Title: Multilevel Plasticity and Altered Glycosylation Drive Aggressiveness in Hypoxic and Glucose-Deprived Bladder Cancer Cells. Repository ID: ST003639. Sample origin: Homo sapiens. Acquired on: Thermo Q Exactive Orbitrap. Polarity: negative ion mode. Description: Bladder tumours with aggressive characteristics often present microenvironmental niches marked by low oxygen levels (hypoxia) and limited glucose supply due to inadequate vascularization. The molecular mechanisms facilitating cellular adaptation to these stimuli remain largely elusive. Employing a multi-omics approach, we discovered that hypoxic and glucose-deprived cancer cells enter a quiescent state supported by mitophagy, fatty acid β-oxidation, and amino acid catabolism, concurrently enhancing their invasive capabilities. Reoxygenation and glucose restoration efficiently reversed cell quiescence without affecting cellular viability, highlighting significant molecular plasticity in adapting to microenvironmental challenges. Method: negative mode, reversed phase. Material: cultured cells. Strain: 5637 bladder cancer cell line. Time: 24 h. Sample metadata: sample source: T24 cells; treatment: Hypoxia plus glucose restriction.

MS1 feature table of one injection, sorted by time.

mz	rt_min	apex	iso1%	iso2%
173.8286	15.40	8.3e4	-	-
194.8560	15.40	5.8e4	-	-
128.0346	15.40	4.5e4	-	-
151.0142	15.40	4.2e4	-	-
264.9690	15.42	2.3e5	-	-
766.5145	15.42	7.9e4	-	-
867.5463	15.42	7.7e4	54	-
199.8050	15.42	5.2e4	-	-
212.0058	15.42	4.8e4	-	-
576.4952	15.44	8.5e4	-	-
358.9741	15.44	7.6e4	-	-
135.0441	15.44	5.1e4	-	-
360.9710	15.44	4.7e4	-	-
674.4871	15.44	4.3e4	-	-
574.4993	15.46	2.9e5	-	-
153.8680	15.46	1.1e5	-	-
253.2180	15.46	1.0e5	-	-
603.5247	15.46	9.1e4	-	-
142.0141	15.46	6.5e4	-	-
217.0984	15.46	6.4e4	-	-
585.5317	15.46	5.4e4	-	-
187.0975	15.46	5.0e4	-	-
849.5965	15.46	4.4e4	-	-
108.0194	15.51	4.0e5	-	-
97.0108	15.51	3.9e5	-	-
236.0443	15.51	3.4e5	-	-
150.0415	15.51	2.5e5	-	-
239.0602	15.51	1.5e5	-	-
244.8074	15.52	5.7e5	-	-
175.9512	15.52	5.7e5	-	-
246.8487	15.52	5.6e5	-	-
91.9382	15.52	5.3e5	-	-
138.0190	15.52	5.1e5	-	-
278.8210	15.52	5.1e5	-	-
246.8054	15.52	4.8e5	-	-
199.8497	15.52	4.8e5	-	-
130.9651	15.52	4.7e5	-	-
116.9854	15.52	4.4e5	-	-
201.8496	15.52	4.3e5	-	-
222.8994	15.52	3.9e5	-	-
223.7986	15.52	3.3e5	-	-
132.9804	15.52	3.0e5	-	-
328.9044	15.52	2.7e5	-	-
324.9093	15.52	2.1e5	-	-
134.0465	15.52	1.9e5	-	-
221.8008	15.52	1.9e5	-	-
526.8513	15.52	1.7e5	-	-
166.0505	15.52	1.6e5	-	-
219.1757	15.55	5.2e5	-	-
601.7971	15.55	5.1e5	-	-
179.9026	15.55	5.0e5	-	-
180.9233	15.55	4.9e5	-	-
558.8268	15.55	4.7e5	-	-
532.8119	15.55	4.5e5	-	-
188.9717	15.55	4.5e5	-	-
263.8775	15.55	4.3e5	-	-
187.8394	15.55	4.2e5	-	-
208.9483	15.55	4.0e5	-	-
470.8409	15.55	3.8e5	-	-
464.8241	15.55	3.8e5	-	-
324.8812	15.55	3.7e5	-	-
325.8342	15.55	3.4e5	-	-
161.9479	15.55	3.1e5	-	-
539.8261	15.55	3.1e5	-	-
278.9121	15.55	3.0e5	-	-
422.8515	15.55	2.6e5	-	-
181.8994	15.55	2.4e5	-	-
182.9215	15.55	2.2e5	-	-
152.0348	15.55	1.9e5	-	-
129.0913	15.55	1.9e5	-	-
100.9028	15.56	5.7e5	-	-
102.9011	15.56	5.2e5	-	-
428.8678	15.56	4.8e5	-	-
147.9385	15.56	4.6e5	-	-
375.8556	15.56	4.5e5	-	-
191.9285	15.56	3.9e5	-	-
155.0263	15.56	3.5e5	-	-
108.9347	15.56	3.5e5	-	-
602.7941	15.56	3.3e5	-	-
178.8435	15.56	2.9e5	-	-
670.7826	15.56	2.4e5	-	-
100.9525	15.56	2.1e5	-	-
80.9738	15.56	1.4e5	-	-
176.8431	15.59	4.0e5	-	-
540.8233	15.59	3.7e5	-	-
204.9568	15.59	3.7e5	-	-
115.0756	15.59	3.1e5	-	-
344.9022	15.59	3.0e5	-	-
256.9213	15.59	2.9e5	-	-
115.9198	15.59	2.5e5	-	-
227.2020	15.59	2.3e5	-	-
241.2179	15.59	2.3e5	-	-
376.8865	15.59	2.1e5	-	-
460.8397	15.59	1.9e5	-	-
444.8412	15.59	1.8e5	-	-
608.8109	15.59	1.8e5	-	-
372.9894	15.59	1.7e5	-	-
178.8399	15.59	1.6e5	-	-
358.9740	15.59	1.5e5	-	-
256.9381	15.59	1.1e5	-	-
460.8054	15.61	4.3e5	-	-
306.8304	15.61	2.5e5	-	-
222.8636	15.61	2.5e5	-	-
218.9825	15.61	2.4e5	-	-
438.8574	15.61	2.2e5	-	-
137.0350	15.61	2.0e5	-	-
476.7775	15.61	1.8e5	-	-
316.8713	15.61	1.8e5	-	-
464.7777	15.61	1.4e5	-	-
176.8577	15.61	1.2e5	-	-
202.9610	15.63	5.5e5	-	-
519.3289	15.63	4.3e5	-	-
376.8523	15.63	3.7e5	-	-
252.9040	15.63	3.6e5	-	-
306.9383	15.63	3.5e5	-	-
254.9423	15.63	3.5e5	-	-
547.3241	15.63	2.2e5	-	-
159.9464	15.63	1.4e5	-	-
408.7902	15.63	1.3e5	-	-
346.8420	15.63	1.3e5	-	-
212.9581	15.65	4.4e5	-	-
138.8595	15.65	4.1e5	-	-
184.9628	15.65	3.6e5	-	-
263.9166	15.65	3.6e5	-	-
137.9170	15.65	3.5e5	-	-
297.8390	15.65	2.9e5	-	-
150.9324	15.65	2.2e5	-	-
346.9385	15.65	2.1e5	-	-
225.7962	15.65	1.6e5	-	-
359.8992	15.65	1.2e5	-	-
140.9799	15.65	9.0e4	-	-
328.8984	15.67	5.5e5	-	-
340.9213	15.67	5.4e5	-	-
232.7644	15.67	4.0e5	-	-
278.9504	15.67	4.0e5	-	-
386.8833	15.67	3.6e5	-	-
308.9417	15.67	3.3e5	-	-
378.8757	15.67	2.8e5	-	-
380.9140	15.67	2.6e5	-	-
230.7667	15.67	2.3e5	-	-
298.9370	15.67	2.2e5	-	-
290.9015	15.67	2.1e5	-	-
268.9536	15.67	1.9e5	-	-
317.8994	15.67	1.8e5	-	-
374.9333	15.67	1.6e5	-	-
248.8878	15.67	1.5e5	-	-
300.9035	15.67	1.5e5	-	-
236.9419	15.67	1.2e5	-	-
180.8614	15.67	1.2e5	-	-
157.0114	15.67	1.1e5	-	-
138.8689	15.67	1.0e5	-	-
240.8301	15.67	9.9e4	-	-
239.9270	15.67	8.4e4	-	-
162.9826	15.69	5.0e5	-	-
190.9751	15.69	4.5e5	-	-
236.9689	15.69	4.2e5	-	-
326.8311	15.69	3.2e5	-	-
270.9424	15.69	3.1e5	-	-
136.8715	15.69	3.1e5	-	-
102.9559	15.69	2.8e5	-	-
310.9225	15.69	2.8e5	-	-
358.8888	15.69	2.8e5	-	-
168.8359	15.69	2.7e5	-	-
234.7618	15.69	2.7e5	-	-
420.8601	15.69	2.5e5	-	-
249.9114	15.69	2.3e5	-	-
224.9512	15.69	2.2e5	-	-
188.9490	15.69	2.2e5	-	-
316.8021	15.69	2.0e5	-	-
291.9118	15.69	1.7e5	-	-
368.9162	15.69	1.6e5	-	-
90.9970	15.69	1.6e5	-	-
266.8860	15.69	1.5e5	-	-
508.8334	15.69	1.5e5	-	-
240.9238	15.69	1.5e5	-	-
242.9176	15.69	1.4e5	-	-
232.9151	15.69	1.4e5	-	-
395.8425	15.69	1.4e5	-	-
183.9537	15.69	1.3e5	-	-
396.8732	15.69	1.3e5	-	-
174.8651	15.69	1.3e5	-	-
324.9434	15.69	1.1e5	-	-
258.9529	15.69	1.1e5	-	-
92.9190	15.69	1.0e5	-	-
260.9329	15.69	8.7e4	-	-
229.9594	15.71	5.7e5	-	-
267.9720	15.71	5.6e5	-	-
218.9706	15.71	5.4e5	-	-
185.9495	15.71	4.5e5	-	-
176.9984	15.71	4.2e5	-	-
196.9438	15.71	4.1e5	-	-
170.8330	15.71	4.0e5	-	-
310.8581	15.71	3.9e5	-	-
267.9220	15.71	3.5e5	-	-
146.0034	15.71	3.2e5	-	-
352.8717	15.71	3.2e5	-	-
164.8356	15.71	2.5e5	-	-
173.9984	15.71	2.3e5	-	-
448.8548	15.71	2.2e5	-	-
284.9186	15.71	2.2e5	-	-
226.9814	15.71	2.1e5	-	-
207.9656	15.71	2.0e5	-	-
259.9344	15.71	2.0e5	-	-
172.8299	15.71	2.0e5	-	-
220.9885	15.71	1.9e5	-	-
165.8918	15.71	1.7e5	-	-
175.9204	15.71	1.6e5	-	-
312.8553	15.71	1.6e5	-	-
322.8925	15.71	1.6e5	-	-
148.9838	15.71	1.6e5	-	-
405.8648	15.71	1.5e5	-	-
312.9260	15.71	1.4e5	-	-
200.9337	15.71	1.4e5	-	-
154.9594	15.71	1.3e5	-	-
266.9528	15.71	1.3e5	-	-
198.9410	15.71	1.3e5	-	-
321.8733	15.71	1.3e5	-	-
336.8941	15.71	1.3e5	-	-
378.8465	15.71	1.3e5	-	-
406.8213	15.71	1.2e5	-	-
350.8679	15.71	1.1e5	-	-
149.0031	15.71	1.1e5	-	-
161.8842	15.73	3.8e5	-	-
242.9348	15.73	2.8e5	-	-
195.8551	15.73	2.8e5	-	-
178.9953	15.73	2.3e5	-	-
222.9852	15.73	1.8e5	-	-
242.8764	15.73	1.8e5	-	-
288.9281	15.73	1.7e5	-	-
348.9290	15.73	1.7e5	-	-
312.9131	15.73	1.6e5	-	-
268.8749	15.73	1.3e5	-	-
150.9723	15.73	1.2e5	-	-
196.9211	15.73	9.9e4	-	-
225.0020	15.76	5.6e5	-	-
396.8392	15.76	3.7e5	-	-
140.9534	15.76	3.3e5	-	-
197.8524	15.76	3.3e5	-	-
170.9458	15.76	3.2e5	-	-
270.9299	15.76	3.1e5	-	-
202.9396	15.76	2.5e5	-	-
268.9196	15.76	2.3e5	-	-
269.9368	15.76	2.2e5	-	-
139.9775	15.76	2.0e5	-	-
206.9833	15.76	1.9e5	-	-
178.9905	15.76	1.7e5	-	-
199.8498	15.76	1.7e5	-	-
255.9480	15.76	1.6e5	-	-
346.8907	15.76	1.6e5	-	-
227.9525	15.76	1.5e5	-	-
162.9321	15.76	1.3e5	-	-
141.9591	15.76	1.2e5	-	-
328.8862	15.76	1.2e5	-	-
352.9064	15.76	1.1e5	-	-
191.9553	15.76	1.1e5	-	-
281.0108	15.76	1.1e5	-	-
397.8567	15.76	1.0e5	-	-
384.8884	15.76	8.8e4	-	-
194.9898	15.78	3.9e5	-	-
368.8446	15.78	2.8e5	-	-
340.8368	15.78	2.7e5	-	-
206.9176	15.78	2.3e5	-	-
248.9131	15.78	2.2e5	-	-
234.9794	15.78	2.2e5	-	-
192.9104	15.78	2.1e5	-	-
219.9300	15.78	2.0e5	-	-
370.8389	15.78	1.8e5	-	-
367.8472	15.78	1.7e5	-	-
245.9511	15.78	1.7e5	-	-
287.7994	15.78	1.5e5	-	-
299.8947	15.78	1.3e5	-	-
318.7994	15.78	1.2e5	-	-
354.8683	15.78	1.1e5	-	-
181.9171	15.78	1.1e5	-	-
144.1106	15.78	1.0e5	-	-
146.0242	15.78	8.7e4	-	-
267.8996	15.80	4.7e5	-	-
310.8388	15.80	1.7e5	-	-
330.8941	15.80	1.5e5	-	-
327.8487	15.80	1.2e5	-	-
336.8810	15.80	1.1e5	-	-
264.9642	15.80	1.1e5	-	-
295.8941	15.80	9.5e4	-	-
223.9632	15.82	2.6e5	-	-
281.8849	15.82	1.3e5	-	-
183.9253	15.82	1.2e5	-	-
278.9433	15.82	1.2e5	-	-
395.8651	15.82	9.1e4	-	-
246.9658	15.84	3.0e5	-	-
363.8941	15.84	2.5e5	-	-
205.9159	15.84	2.4e5	-	-
252.9973	15.84	2.2e5	-	-
505.8023	15.84	1.5e5	-	-
435.8230	15.84	1.5e5	-	-
176.9789	15.84	1.4e5	-	-
483.8074	15.84	1.2e5	-	-
193.9936	15.84	1.1e5	-	-
365.8408	15.84	1.1e5	-	-
327.8902	15.84	1.0e5	-	-
289.8547	15.84	1.0e5	-	-
379.8218	15.84	9.9e4	-	-
335.8998	15.86	3.1e5	-	-
397.8696	15.86	2.6e5	-	-
169.9686	15.86	2.2e5	-	-
246.9427	15.86	1.9e5	-	-
265.8958	15.86	1.5e5	-	-
357.8082	15.86	1.4e5	-	-
307.8910	15.86	1.2e5	-	-
469.7993	15.86	1.2e5	-	-
309.8799	15.86	1.1e5	-	-
113.0235	15.86	9.9e4	-	-
434.8160	15.86	7.7e4	-	-
339.8414	15.88	3.1e5	-	-
257.8826	15.88	2.4e5	-	-
265.9160	15.88	1.8e5	-	-
221.9051	15.88	1.8e5	-	-
236.9138	15.88	1.5e5	-	-
424.8192	15.88	1.3e5	-	-
521.7756	15.88	1.3e5	-	-
395.8309	15.88	1.3e5	-	-
413.8419	15.88	1.2e5	-	-
456.7703	15.88	1.2e5	-	-
445.8136	15.88	1.1e5	-	-
512.7590	15.88	1.0e5	-	-
392.8349	15.88	8.2e4	-	-
179.0420	15.91	3.2e5	-	-
369.8745	15.91	2.6e5	-	-
284.9016	15.91	2.4e5	-	-
484.7634	15.91	1.9e5	-	-
208.9313	15.91	1.8e5	-	-
151.0332	15.91	1.3e5	-	-
285.8778	15.91	1.3e5	-	-
263.8665	15.91	1.2e5	-	-
347.8497	15.91	1.1e5	-	-
207.9401	15.91	9.8e4	-	-
153.8936	15.91	9.2e4	-	-
364.8523	15.91	9.1e4	-	-
492.7727	15.91	8.5e4	-	-
464.7781	15.91	7.8e4	-	-
396.7903	15.93	4.1e5	-	-
366.8285	15.93	2.3e5	-	-
269.9073	15.93	1.9e5	-	-
247.9243	15.93	1.9e5	-	-
384.8391	15.93	1.7e5	-	-
526.7488	15.93	1.6e5	-	-
271.8884	15.93	1.6e5	-	-
244.8852	15.93	1.6e5	-	-
304.9088	15.93	1.5e5	-	-
384.8266	15.93	1.4e5	-	-
380.8172	15.93	1.3e5	-	-
346.8421	15.93	1.3e5	-	-
414.7566	15.93	1.2e5	-	-
456.7554	15.93	1.1e5	-	-
484.7152	15.93	1.1e5	-	-
394.7949	15.93	8.8e4	-	-
234.8638	15.93	8.6e4	-	-
393.8441	15.93	8.1e4	-	-
299.8833	15.95	5.2e5	-	-
356.8319	15.95	4.5e5	-	-
145.9302	15.95	4.2e5	-	-
367.7872	15.95	2.9e5	-	-
338.8334	15.95	2.9e5	-	-
408.8120	15.95	2.5e5	-	-
178.9586	15.95	1.0e5	-	-
422.7896	15.95	1.0e5	-	-
468.7913	15.95	7.9e4	-	-
424.7849	15.97	5.2e5	-	-
178.9528	15.97	3.0e5	-	-
170.9415	15.97	1.8e5	-	-
135.9013	15.97	1.3e5	-	-
440.8292	15.97	1.0e5	-	-
412.8338	15.97	9.2e4	-	-
177.9409	15.99	2.5e5	-	-
295.8443	15.99	2.1e5	-	-
393.7867	15.99	1.5e5	-	-
441.7751	15.99	1.3e5	-	-
496.7883	15.99	1.2e5	-	-
244.9142	15.99	1.1e5	-	-
452.7905	15.99	8.8e4	-	-
385.7537	15.99	8.4e4	-	-
152.0348	15.99	7.6e4	-	-
129.8666	15.99	7.3e4	-	-
498.7857	16.01	3.6e5	-	-
276.8588	16.01	2.7e5	-	-
296.8648	16.01	2.3e5	-	-
392.8477	16.01	2.2e5	-	-
155.9092	16.01	1.2e5	-	-
412.7722	16.01	1.1e5	-	-
327.8786	16.01	1.0e5	-	-
469.7822	16.04	1.4e5	-	-
541.7120	16.04	1.3e5	-	-
391.8031	16.04	1.2e5	-	-
281.8760	16.04	1.2e5	-	-
274.8758	16.04	1.1e5	-	-
198.9063	16.04	9.9e4	-	-
159.9300	16.04	9.2e4	-	-
311.8191	16.04	9.0e4	-	-
346.8031	16.04	8.9e4	-	-
448.7520	16.04	8.9e4	-	-
454.8194	16.04	8.8e4	-	-
